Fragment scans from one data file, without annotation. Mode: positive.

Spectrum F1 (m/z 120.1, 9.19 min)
Intense [above 50% of base peak]: 73.8	101.8. Moderate [10-50%]: 71.8	72.8	92.9. Faint [below 10%]: 102.8.

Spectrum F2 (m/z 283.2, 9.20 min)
Intense [above 50% of base peak]: 192.0. Moderate [10-50%]: 192.8	265.1	273.1	273.8. Faint [below 10%]: 150.0	238.1	264.1	266.0.

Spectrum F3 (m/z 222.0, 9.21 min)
Intense [above 50% of base peak]: 175.0	203.0	204.0. Moderate [10-50%]: 163.0	176.0	178.0	193.0	205.0. Faint [below 10%]: 104.0	120.0	128.9	147.9	149.0	162.0	177.1	179.1	186.0	191.2	192.1	194.0	198.0	199.0	200.6	206.1	209.7	212.1	212.8	213.5.

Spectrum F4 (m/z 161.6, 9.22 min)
Intense [above 50% of base peak]: 142.9	143.9. Moderate [10-50%]: 59.8	102.8	114.9. Faint [below 10%]: 100.9	101.8	130.0	144.9.

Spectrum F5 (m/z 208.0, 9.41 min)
Intense [above 50% of base peak]: 190.0. Moderate [10-50%]: 137.0	161.9	164.0	166.0	179.1	181.0	188.9	190.9	192.0. Faint [below 10%]: 83.9	107.9	110.0	124.8	135.9	137.9	147.9	149.0	152.9	161.0	163.0	164.9	177.9	180.0	186.9	198.4	199.4.

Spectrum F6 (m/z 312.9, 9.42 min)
Intense [above 50% of base peak]: 294.1	295.1. Moderate [10-50%]: 183.1	197.1	266.1	267.1	268.1	269.1	282.1	284.0	285.0	296.2	302.6	303.1. Faint [below 10%]: 164.9	192.1	195.1	213.0	221.5	223.0	238.1	240.1	250.2	252.1	253.2	276.1	281.4	303.9.

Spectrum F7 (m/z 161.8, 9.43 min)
Intense [above 50% of base peak]: 142.9	143.9. Moderate [10-50%]: 59.9	102.9	114.9. Faint [below 10%]: 101.0	101.9	132.8	144.9.

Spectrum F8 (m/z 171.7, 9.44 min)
Intense [above 50% of base peak]: 152.9. Moderate [10-50%]: 125.0	126.0	143.0	143.9	154.0. Faint [below 10%]: 85.0	98.9	111.0	111.9	112.9	114.9	130.1	141.0	142.2	150.9	157.1	160.2	161.5	162.3.

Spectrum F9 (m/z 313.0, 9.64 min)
Intense [above 50% of base peak]: 294.1. Moderate [10-50%]: 196.9	266.1	267.0	268.1	269.2	281.9	283.9	285.0	295.1	302.6	303.2. Faint [below 10%]: 180.1	183.1	192.1	194.1	195.0	213.0	215.0	221.9	223.0	238.1	252.0	253.2	276.1	290.6	296.2	304.0.

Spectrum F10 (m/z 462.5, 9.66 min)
Intense [above 50% of base peak]: 348.2	364.2	365.2	443.1	444.1	445.2. Moderate [10-50%]: 315.2	333.1	346.1	347.1	349.1	371.2	401.0	417.2	418.1	452.1	453.0. Faint [below 10%]: 251.2	314.2	330.2	332.1	366.2	372.1	402.0	403.1	403.9	412.5	419.3.

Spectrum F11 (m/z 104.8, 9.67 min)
Intense [above 50% of base peak]: 86.8. Moderate [10-50%]: 55.8	57.8	59.8	85.8. Faint [below 10%]: 87.9.

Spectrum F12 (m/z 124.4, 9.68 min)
Intense [above 50% of base peak]: 79.9	82.0	82.8	96.1	106.0. Moderate [10-50%]: 56.9	92.5	95.0	97.0	100.9	103.3	104.0	107.1	110.1	111.8	113.0	114.5. Faint [below 10%]: 67.9	77.8	80.9	110.8	113.5	115.1	115.7.

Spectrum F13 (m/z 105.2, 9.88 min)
Intense [above 50% of base peak]: 59.8	86.8. Moderate [10-50%]: 85.8	87.8. Faint [below 10%]: 55.9	56.9	57.8	58.8	60.9	92.3.

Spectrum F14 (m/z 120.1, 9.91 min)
Intense [above 50% of base peak]: 73.8	101.8. Moderate [10-50%]: 71.8	72.9. Faint [below 10%]: 58.9	92.8	102.8.

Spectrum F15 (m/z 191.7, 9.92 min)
Intense [above 50% of base peak]: 164.0	174.0. Moderate [10-50%]: 81.8	99.9	149.9	173.0. Faint [below 10%]: 145.0	146.0	148.1	182.9.

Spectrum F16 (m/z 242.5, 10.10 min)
Intense [above 50% of base peak]: 225.0. Moderate [10-50%]: 224.0	226.0. Faint [below 10%]: 128.9	153.0	196.1	197.1	212.1.

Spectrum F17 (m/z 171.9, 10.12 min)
Intense [above 50% of base peak]: 152.9. Moderate [10-50%]: 125.0	126.0	143.0	154.1. Faint [below 10%]: 84.0	84.9	85.9	98.8	112.1	126.9	128.0	141.1	142.0	144.0	144.9	148.1	154.9	156.8	159.5	162.0	162.6.

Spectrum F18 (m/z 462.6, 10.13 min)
Intense [above 50% of base peak]: 348.2	364.2	365.3	443.2	445.1. Moderate [10-50%]: 346.2	349.2	403.0	417.3	418.2	444.2	452.3	452.9. Faint [below 10%]: 235.0	251.1	315.1	332.1	333.0	344.1	347.1	363.1	366.2	401.3	402.1	416.3	433.2	446.1	449.3.

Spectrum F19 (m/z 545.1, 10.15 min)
Intense [above 50% of base peak]: 526.2	527.2. Moderate [10-50%]: 398.2	413.1	415.1	416.1	429.2	447.3	484.2	486.2	487.2	500.2	501.3	508.1	514.3	528.2	534.7	535.3	535.9. Faint [below 10%]: 382.2	397.2	427.4	430.3	431.2	483.4	509.2	515.2	525.6.

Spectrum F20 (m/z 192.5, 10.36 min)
Intense [above 50% of base peak]: 164.0	174.0. Moderate [10-50%]: 81.8	99.9	150.0	165.0	175.0. Faint [below 10%]: 145.0	145.9	148.0	151.0	173.0	182.9.

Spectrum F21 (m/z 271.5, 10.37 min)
Intense [above 50% of base peak]: 253.1. Moderate [10-50%]: 211.1	225.0	254.1. Faint [below 10%]: 112.0	158.0	166.0	210.0	212.1	228.1	229.1	252.1	255.0	261.8.

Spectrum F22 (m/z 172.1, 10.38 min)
Intense [above 50% of base peak]: 152.9. Moderate [10-50%]: 86.0	125.0	125.9	153.9	155.0. Faint [below 10%]: 69.9	85.0	97.9	98.8	100.0	108.9	110.9	111.9	112.9	126.9	127.9	129.0	130.0	135.0	141.0	142.2	142.9	144.0	157.0	161.9.

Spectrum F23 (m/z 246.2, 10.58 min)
Intense [above 50% of base peak]: 181.0	217.0	227.0	228.1	229.0. Moderate [10-50%]: 85.9	119.9	128.9	132.9	147.0	148.0	185.0	200.0	201.0	211.1	218.1	219.0. Faint [below 10%]: 114.9	129.9	156.0	175.0	176.0	186.0	187.1	199.0	202.0	230.0	236.4.

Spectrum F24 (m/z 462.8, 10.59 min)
Intense [above 50% of base peak]: 348.1	364.2	365.3	445.2. Moderate [10-50%]: 334.3	347.2	349.2	402.1	403.1	418.2	443.3	444.1	453.1. Faint [below 10%]: 251.2	315.2	333.1	346.2	366.2	372.2	404.2	413.9	416.2	417.2	419.2	434.3	446.2	452.3	454.3.

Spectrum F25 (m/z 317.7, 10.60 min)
Intense [above 50% of base peak]: 299.0	300.1. Moderate [10-50%]: 137.0	147.9	158.0	256.1	259.1	271.0	272.1	274.1	281.1	303.2	307.9. Faint [below 10%]: 146.9	188.1	196.9	201.1	202.0	203.1	209.1	227.1	228.0	229.1	252.2	263.7	273.0	284.1	301.1.

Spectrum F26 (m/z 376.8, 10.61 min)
Intense [above 50% of base peak]: 261.0. Moderate [10-50%]: 245.0	262.2	358.0	359.1	360.2	366.7. Faint [below 10%]: 132.0	229.0	229.9	231.0	246.1	249.0	263.1	288.2	318.1	331.9	341.3	346.1	362.5	367.5.

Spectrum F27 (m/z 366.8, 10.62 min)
Intense [above 50% of base peak]: 358.5. Moderate [10-50%]: 215.3	233.3	235.1	274.1	348.7	350.1	353.4	354.2	357.8	359.5. Faint [below 10%]: 194.8	272.1	312.2.

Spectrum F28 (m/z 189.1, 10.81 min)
Intense [above 50% of base peak]: 145.9. Moderate [10-50%]: 143.9	169.9	171.0. Faint [below 10%]: 85.9	123.9	125.9	128.9	129.9	142.0	142.9	146.9	171.9.

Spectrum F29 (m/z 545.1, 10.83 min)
Intense [above 50% of base peak]: 526.1	527.1. Moderate [10-50%]: 303.3	345.3	365.2	398.2	399.1	415.2	416.1	427.2	429.2	447.1	484.0	487.2	500.2	501.2	514.2	528.2	534.8	535.5. Faint [below 10%]: 385.3	397.2	413.2	430.3	445.3	448.2	486.3	508.1.

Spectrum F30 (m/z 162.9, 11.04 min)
Intense [above 50% of base peak]: 59.8	102.8	143.9. Moderate [10-50%]: 101.9	119.9	144.9. Faint [below 10%]: 84.9	116.0	117.9	121.0	133.9	134.9	146.0.

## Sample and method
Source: Streptomyces coelicolor
MS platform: LTQ FT
Preparation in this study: nanoDESI-MS directly from colonies on agar; polar and non-polar extraction solvents; LTQ FT instrument.
Sample: material: colony on agar; time: day 2; treatment: HYM signaling metabolite; method: nanoDESI-MS polar
Project: Streptomyces coelicolor vs. bacterial signaling molecules
